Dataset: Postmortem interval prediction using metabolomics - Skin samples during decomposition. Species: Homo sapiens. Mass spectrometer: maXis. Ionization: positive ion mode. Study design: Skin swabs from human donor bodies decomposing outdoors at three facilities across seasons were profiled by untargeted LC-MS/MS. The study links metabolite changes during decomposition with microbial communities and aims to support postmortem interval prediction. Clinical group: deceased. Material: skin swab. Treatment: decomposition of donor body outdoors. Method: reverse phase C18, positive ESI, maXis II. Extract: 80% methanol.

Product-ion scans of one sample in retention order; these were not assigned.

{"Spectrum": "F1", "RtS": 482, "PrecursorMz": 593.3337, "x": [95.0827,113.0537,175.1037,225.0954,225.1229,247.2105,263.2388,279.2426,293.2208,294.2282,383.3750,537.2757,572.4645,573.3139,590.4334,591.3812,591.4661,593.3291], "ab": [65,48,61,50,58,75,62,118,123,61,51,65,50,56,91,53,118,999]}

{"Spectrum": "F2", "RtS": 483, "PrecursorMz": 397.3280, "x": [109.0984,145.0964,159.1268,199.1181,219.2194,231.1783,237.2277,238.2204,250.1787,275.2795,302.3000,315.2560,337.2910,379.3220,380.3208,395.1751,395.3621,397.3226], "ab": [144,142,273,126,134,131,173,126,150,139,176,129,163,299,126,126,414,999]}

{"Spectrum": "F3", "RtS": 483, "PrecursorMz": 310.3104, "x": [119.0909,133.0923,157.1025,195.0934,199.1334,209.1510,213.1838,241.1919,268.2624,310.3147], "ab": [89,128,165,117,108,143,24,89,126,999]}

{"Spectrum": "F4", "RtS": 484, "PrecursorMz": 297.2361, "x": [93.0694,97.0608,153.1367,160.1176,179.1358,183.1367,190.1056,207.1329,219.2130,245.2218,255.2289,257.2395,261.2147,277.1719,277.2169,279.2342,280.2381,295.2248], "ab": [470,588,635,635,611,529,599,999,505,611,823,670,576,776,588,905,470,764]}

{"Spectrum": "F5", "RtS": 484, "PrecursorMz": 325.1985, "x": [81.0652,97.0655,98.9905,125.0938,167.1346,173.0945,181.1113,268.2614,269.2277,271.0749,281.2115,283.2533,291.1828,305.3222,307.2605,323.1939,323.2200,325.1958], "ab": [117,31,143,105,138,114,105,119,50,102,119,95,198,81,79,98,93,999]}

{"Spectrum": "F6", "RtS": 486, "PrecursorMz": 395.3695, "x": [99.0767,107.0873,121.1045,132.1076,139.1552,157.0939,158.0978,159.1124,173.1369,177.1669,187.1562,189.1250,275.2513,298.2465,298.2736,336.2694,379.2621,393.3470], "ab": [270,255,289,233,392,377,377,548,337,377,240,281,240,411,999,244,252,344]}

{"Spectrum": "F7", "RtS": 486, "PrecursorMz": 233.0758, "x": [144.0665,233.0778], "ab": [91,999]}

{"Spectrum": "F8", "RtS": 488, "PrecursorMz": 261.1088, "x": [260.0728,261.0470,261.0728,261.1078,261.2610,261.3163], "ab": [19,44,126,999,88,30]}

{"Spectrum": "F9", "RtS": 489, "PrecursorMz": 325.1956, "x": [95.0920,101.0599,143.1407,177.1680,188.9969,199.1589,228.0957,233.2446,235.2457,247.2392,264.2344,272.1701,279.1938,280.2575,285.2812,303.2950,307.1637,307.2696], "ab": [999,453,427,231,401,436,453,427,658,316,419,444,214,196,538,496,367,214]}

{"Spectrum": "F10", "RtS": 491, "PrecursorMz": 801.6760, "x": [102.0458,163.1261,203.1886,233.1713,233.2244,260.1939,277.2241,285.1629,289.1845,401.2760,401.3419,402.3476,414.2693,459.2942,624.5602,760.5086,799.5306,799.5858], "ab": [103,145,110,91,105,92,139,86,89,120,999,307,105,100,103,108,212,278]}

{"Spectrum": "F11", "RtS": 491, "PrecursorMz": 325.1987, "x": [89.0593,95.0891,97.0598,97.1032,103.0763,109.0996,123.1222,165.1183,173.1518,191.1658,267.2332,267.2657,285.2798,286.2906,303.2809,323.1869,323.3009,325.2010], "ab": [163,235,313,220,168,140,150,125,118,128,310,255,999,213,305,145,145,851]}

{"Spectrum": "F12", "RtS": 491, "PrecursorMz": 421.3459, "x": [162.9813,164.1046,174.1466,180.9805,187.1475,215.1717,219.1297,229.1806,243.2092,245.2228,257.2103,269.2261,284.2064,349.1904,395.2102,396.3187,419.3092,421.3433], "ab": [151,144,137,248,158,146,128,196,229,158,142,156,168,139,139,144,314,999]}

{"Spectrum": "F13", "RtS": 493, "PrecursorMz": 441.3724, "x": [111.1148,121.1008,177.1589,189.1701,203.1732,212.2025,213.1447,215.1762,288.2385,297.2604,345.2716,357.2728,395.2644,423.3585,425.2083,439.3462,439.3895,441.3664], "ab": [120,118,113,109,107,124,107,143,107,149,161,113,122,154,136,186,190,999]}

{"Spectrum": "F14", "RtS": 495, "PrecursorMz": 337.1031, "x": [98.0646,109.0995,121.0826,168.1414,193.1113,233.1913,238.2151,319.3176,321.3079,332.1752,334.1286,335.1752,335.2614,337.0997], "ab": [30,39,54,28,25,26,40,27,48,8,22,36,90,999]}

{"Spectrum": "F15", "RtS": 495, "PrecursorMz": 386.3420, "x": [91.0595,105.0404,105.0599,106.0418,106.0610,111.0622,122.0981,149.1282,179.1808,188.1118,207.1144,207.1300,212.1592,239.2348,297.2463,367.3478,384.3394,384.3650], "ab": [632,652,540,540,510,612,999,469,581,500,744,550,449,438,652,469,438,530]}

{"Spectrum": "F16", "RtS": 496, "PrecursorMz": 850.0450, "x": [109.0974,224.1945,260.1443,263.9431,297.9248,299.9155,359.9327,428.2213,431.3297,451.9561,675.9824,676.9822,807.9954,808.9077,808.9716,809.0004,809.0552,850.0526], "ab": [123,127,125,150,118,192,120,120,120,233,273,120,999,129,123,132,171,472]}

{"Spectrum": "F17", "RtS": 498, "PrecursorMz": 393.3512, "x": [83.0727,83.0887,97.1040,105.0714,135.0865,137.1345,139.1534,149.1297,151.1039,157.0972,177.1501,185.1360,199.1501,239.1613,249.1539,255.1768,295.0227,393.3477], "ab": [346,329,383,246,195,202,274,222,209,349,188,198,209,240,192,240,209,999]}

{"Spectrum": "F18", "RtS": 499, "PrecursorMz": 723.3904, "x": [100.0979,117.0795,157.1241,194.1456,339.2906,355.1988,363.1319,424.2705,442.2713,456.3341,498.2860,593.2960,593.3383,622.3019,704.4780,721.3254,721.4792,723.3937], "ab": [297,261,329,241,297,301,225,249,345,285,253,269,289,289,245,265,245,999]}

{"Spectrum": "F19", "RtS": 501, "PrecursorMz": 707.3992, "x": [87.0453,115.0757,117.0894,157.1228,159.1181,175.1360,233.1760,234.1829,295.2208,309.2366,349.2418,365.1336,366.1480,523.3851,704.5046,704.5388,705.5795,707.4009], "ab": [149,101,177,158,94,268,345,87,96,96,96,106,91,101,112,124,115,999]}

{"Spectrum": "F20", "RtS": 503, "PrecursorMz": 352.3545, "x": [95.0895,170.1222,195.1023,209.1084,241.2172,242.2471,299.2427,312.3344,313.2847,313.3150], "ab": [360,345,353,470,375,169,198,999,184,448]}

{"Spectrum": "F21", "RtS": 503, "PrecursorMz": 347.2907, "x": [111.1199,331.1404,347.2912], "ab": [127,61,999]}

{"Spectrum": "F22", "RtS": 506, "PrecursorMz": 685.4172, "x": [177.0148,179.0332,223.0191,225.0364,249.0056,251.0167,297.0238,298.0175,313.0121,315.0304,371.0797,371.1022,425.1414,427.1456,483.1934,483.2294,537.2758,613.3462], "ab": [232,559,453,428,458,260,999,280,308,615,227,310,211,431,344,597,209,575]}

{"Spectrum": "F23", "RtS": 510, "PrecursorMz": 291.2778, "x": [135.1274,177.1073,274.2496,289.1652,291.2745], "ab": [19,75,18,50,999]}

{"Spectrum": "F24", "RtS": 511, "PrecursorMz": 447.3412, "x": [143.1080,165.0891,166.0788,167.0754,177.0874,179.1068,213.1265,234.0084,298.2801,303.2330,427.3612,428.3426,428.3720,444.3234,445.2131,445.2467,445.3717,447.3346], "ab": [150,150,145,130,147,130,239,130,145,137,274,224,279,167,194,145,182,999]}

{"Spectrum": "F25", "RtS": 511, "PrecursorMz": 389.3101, "x": [105.0355,121.0788,124.0702,125.0702,126.0501,247.2439,281.1766,369.3623,389.3159], "ab": [148,266,81,276,286,74,209,40,999]}

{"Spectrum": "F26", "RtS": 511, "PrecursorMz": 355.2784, "x": [95.0915,109.0864,111.1158,153.1604,166.0967,171.1089,189.0593,197.1380,319.3040,353.2709,355.2809], "ab": [253,117,163,173,166,127,117,206,143,186,999]}

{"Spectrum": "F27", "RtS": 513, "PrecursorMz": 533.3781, "x": [109.0961,149.0314,152.1115,199.1668,237.1581,249.1009,252.1977,276.1892,279.1845,307.2336,321.1901,367.1130,453.2822,463.3602,515.4244,516.4659,531.3144,533.3723], "ab": [179,331,234,176,176,200,200,172,203,179,158,183,351,155,362,169,165,999]}

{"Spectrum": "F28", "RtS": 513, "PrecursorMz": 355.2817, "x": [297.2549,338.2734,353.3350], "ab": [567,477,999]}

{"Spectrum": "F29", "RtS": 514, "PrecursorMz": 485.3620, "x": [134.0191,155.1034,174.1176,175.1515,187.0459,240.2363,266.2130,283.2721,293.2854,295.2163,370.2319,408.3404,430.3552,466.3456,467.3547,482.3479,483.3605,485.3573], "ab": [24,38,29,25,30,23,25,33,36,31,30,26,28,30,29,32,92,999]}

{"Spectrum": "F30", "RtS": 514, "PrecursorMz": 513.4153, "x": [98.1047,99.0367,228.1951,232.1646,246.2131,250.1752,272.2299,282.2160,285.2391,291.2692,339.2800,412.2899,475.4619,479.4959,496.3280,498.3968,510.4501,511.3225], "ab": [631,776,513,671,999,684,486,578,841,750,513,552,697,460,513,552,565,539]}
